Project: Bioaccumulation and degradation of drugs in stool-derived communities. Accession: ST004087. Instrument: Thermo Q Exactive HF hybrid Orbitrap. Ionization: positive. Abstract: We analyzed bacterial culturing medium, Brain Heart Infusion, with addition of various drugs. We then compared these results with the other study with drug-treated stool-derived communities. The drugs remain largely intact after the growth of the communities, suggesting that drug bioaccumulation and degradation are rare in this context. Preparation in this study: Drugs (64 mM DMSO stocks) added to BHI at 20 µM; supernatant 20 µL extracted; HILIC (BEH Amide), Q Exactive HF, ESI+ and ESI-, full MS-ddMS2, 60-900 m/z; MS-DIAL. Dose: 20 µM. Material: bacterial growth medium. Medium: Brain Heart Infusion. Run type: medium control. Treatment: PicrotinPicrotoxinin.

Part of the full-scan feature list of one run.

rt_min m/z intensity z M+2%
2.53 236.0715 1.4e6 - -
2.53 176.0658 1.1e6 - -
2.53 637.9621 1.1e6 - -
2.53 301.1106 1.0e6 - -
2.53 437.0859 9.5e5 - -
2.53 170.1004 9.3e5 - -
2.53 573.0607 7.1e5 - -
2.53 80.1314 6.6e5 - -
2.53 505.0731 6.4e5 - -
2.53 369.0983 5.8e5 - -
2.53 705.9496 5.5e5 - -
2.53 841.9238 4.5e5 - -
2.53 773.9364 3.9e5 - -
2.53 126.1366 3.2e6 1 -
2.53 399.2352 8.0e5 - -
2.53 91.9803 6.6e5 - -
2.53 381.0622 6.3e5 - -
2.53 449.0495 4.7e5 - -
2.53 523.2109 4.2e5 - -
2.53 541.1676 3.8e5 - -
2.53 413.0882 3.6e5 - -
2.53 90.9607 3.3e5 - -
2.54 146.1176 4.5e6 1 -
2.54 445.9635 1.4e6 - -
2.54 369.0623 1.4e6 - -
2.54 216.0219 1.0e6 - -
2.54 313.0747 8.3e5 - -
2.54 206.0401 7.8e5 - -
2.54 519.1857 7.4e5 - -
2.54 513.9506 7.1e5 - -
2.54 345.1011 7.0e5 - -
2.54 284.0095 5.7e5 - -
2.54 437.0497 5.5e5 - -
2.54 589.1464 5.2e5 - -
2.54 275.0614 5.0e5 - -
2.54 340.1846 4.7e5 - -
2.54 513.2321 4.7e5 - -
2.54 331.0853 3.6e5 - -
2.54 648.2620 3.6e5 - -
2.54 431.9845 3.5e5 - -
2.55 233.0873 4.5e6 1 -
2.55 228.0219 2.6e6 - -
2.55 301.0747 2.5e6 - -
2.55 377.9761 2.3e6 - -
2.55 499.1776 2.1e6 1 -
2.55 296.0093 1.9e6 - -
2.55 433.2422 1.9e6 - -
2.55 180.0743 1.3e6 - -
2.55 521.1594 1.0e6 - -
2.55 376.1868 8.9e5 - -
2.55 263.0979 7.9e5 - -
2.55 555.2450 6.5e5 1 -
2.55 363.9971 5.7e5 - -
2.55 398.1274 5.1e5 - -
2.55 581.9382 4.8e5 - -
2.55 424.2171 4.4e5 - -
2.55 338.1187 4.3e5 - -
2.55 80.0499 4.3e5 - -
2.55 528.3027 4.1e5 - -
2.55 370.1411 3.4e5 - -
2.55 148.0345 3.3e6 - -
2.55 475.2223 2.5e6 1 -
2.55 497.2043 1.7e6 - -
2.55 277.1135 1.2e6 - -
2.55 491.2501 1.1e6 - -
2.55 274.1762 1.0e6 - -
2.55 318.2024 9.3e5 - -
2.55 186.0873 7.5e5 - -
2.55 296.1584 7.5e5 - -
2.55 461.0133 7.1e5 - -
2.55 402.2345 6.9e5 - -
2.55 382.1952 5.4e5 - -
2.55 299.0587 5.4e5 - -
2.55 552.2149 5.0e5 - -
2.55 384.1122 4.1e5 - -
2.55 536.2695 3.8e5 - -
2.55 150.9977 3.5e5 - -
2.55 358.0962 3.4e5 - -
2.55 192.0243 3.4e5 - -
2.55 393.2110 3.2e5 - -
2.56 221.0955 2.1e6 - -
2.56 227.1026 2.0e6 - -
2.56 311.0590 1.9e6 - -
2.56 530.2336 1.5e6 1 -
2.56 272.1605 1.4e6 - -
2.56 255.1316 1.3e6 - -
2.56 360.2129 1.2e6 - -
2.56 225.0345 1.0e6 - -
2.56 316.1868 1.0e6 - -
2.56 249.0847 9.5e5 - -
2.56 173.0922 8.5e5 - -
2.56 393.0257 7.6e5 - -
2.56 380.1429 7.4e5 - -
2.56 523.2001 6.8e5 - -
2.56 271.0400 6.7e5 - -
2.56 243.0774 6.6e5 - -
2.56 215.0403 6.2e5 - -
2.56 330.1399 6.1e5 - -
2.56 318.1483 5.5e5 - -
2.56 394.1585 5.3e5 - -
2.56 143.1179 4.8e5 - -
2.56 252.0955 4.6e5 - -
2.56 338.1693 4.6e5 - -
2.56 290.1089 4.5e5 - -
2.56 348.1592 4.5e5 - -
2.56 373.1588 4.4e5 - -
2.56 356.1798 4.2e5 - -
2.56 304.1244 3.9e5 - -
2.56 102.0916 3.2e5 - -
2.57 69.0340 3.6e6 - -
2.57 184.0944 3.3e6 1 -
2.57 325.0383 2.3e6 - -
2.57 100.0760 2.3e6 - -
2.57 247.0802 2.2e6 - -
2.57 101.0600 2.0e6 - -
2.57 303.0563 1.9e6 - -
2.57 358.1609 1.5e6 - -
2.57 117.0680 1.4e6 - -
2.57 514.2875 1.2e6 1 -
2.57 501.2193 1.1e6 1 -
2.57 445.1928 9.9e5 - -
2.57 372.1767 7.9e5 - -
2.57 68.0500 7.7e5 - -
2.57 231.0976 7.3e5 - -
2.57 126.0221 7.1e5 - -
2.57 105.0679 6.8e5 - -
2.57 138.0527 6.0e5 - -
2.57 358.1973 5.0e5 - -
2.57 467.1751 4.8e5 - -
2.57 328.1503 4.3e5 - -
2.57 324.0593 4.1e5 - -
2.57 440.1273 3.8e5 - -
2.57 375.1873 3.8e5 - -
2.57 187.1131 3.4e5 - -
2.57 604.2974 4.5e6 1 10
2.57 354.0772 2.8e6 - -
2.57 205.0683 2.2e6 - -
2.57 167.0815 2.1e6 - -
2.57 199.1077 2.1e6 - -
2.57 626.2799 1.5e6 1 -
2.57 277.0897 1.3e6 - -
2.57 571.2725 1.0e6 - -
2.57 209.0922 9.4e5 - -
2.57 593.2538 9.0e5 - -
2.57 431.1887 7.7e5 - -
2.57 244.0792 6.8e5 - -
2.57 418.1456 6.4e5 - -
2.57 153.0659 5.7e5 - -
2.57 115.7212 5.3e5 - -
2.57 429.1980 4.2e5 - -
2.58 225.0983 4.0e6 1 -
2.58 79.0216 3.8e6 - -
2.58 229.1184 2.2e6 - -
2.58 316.1366 2.2e6 - -
2.58 371.2290 2.2e6 - -
2.58 274.0911 1.8e6 - -
2.58 327.1163 1.4e6 - -
2.58 128.0707 1.3e6 - -
2.58 365.1797 1.1e6 - -
2.58 379.1952 1.1e6 - -
2.58 499.2195 1.0e6 - -
2.58 628.3297 9.7e5 - -
2.58 245.1496 8.1e5 - -
2.58 198.0973 7.2e5 - -
2.58 650.3117 6.8e5 - -
2.58 518.2458 6.8e5 - -
2.58 434.2456 6.0e5 - -
2.58 326.1691 5.7e5 - -
2.58 244.0928 5.4e5 - -
2.58 462.2331 4.7e5 - -
2.58 197.0533 4.0e5 - -
2.58 546.2588 3.9e5 - -
2.59 706.3747 4.0e6 1 -
2.59 312.1532 2.9e6 - -
2.59 282.1425 1.9e6 - -
2.59 354.1643 1.8e6 - -
2.59 130.0500 1.7e6 - -
2.59 557.8191 1.5e6 2 -
2.59 276.1442 1.5e6 - -
2.59 607.3068 1.5e6 - -
2.59 330.1298 1.5e6 - -
2.59 359.2290 1.2e6 - -
2.59 236.9981 1.2e6 - -
2.59 381.2111 1.1e6 - -
2.59 342.1639 1.0e6 - -
2.59 326.1821 9.1e5 - -
2.59 553.3342 8.9e5 - -
2.59 421.2557 8.7e5 - -
2.59 368.1801 8.5e5 - -
2.59 275.1003 7.8e5 - -
2.59 281.1131 7.5e5 - -
2.59 477.2377 7.4e5 - -
2.59 510.2327 6.8e5 - -
2.59 280.1294 6.6e5 - -
2.59 353.1799 6.3e5 - -
2.59 339.1650 6.3e5 - -
2.59 329.2184 6.1e5 - -
2.59 417.2342 5.4e5 - -
2.59 654.3088 5.2e5 - -
2.59 212.0917 4.8e5 - -
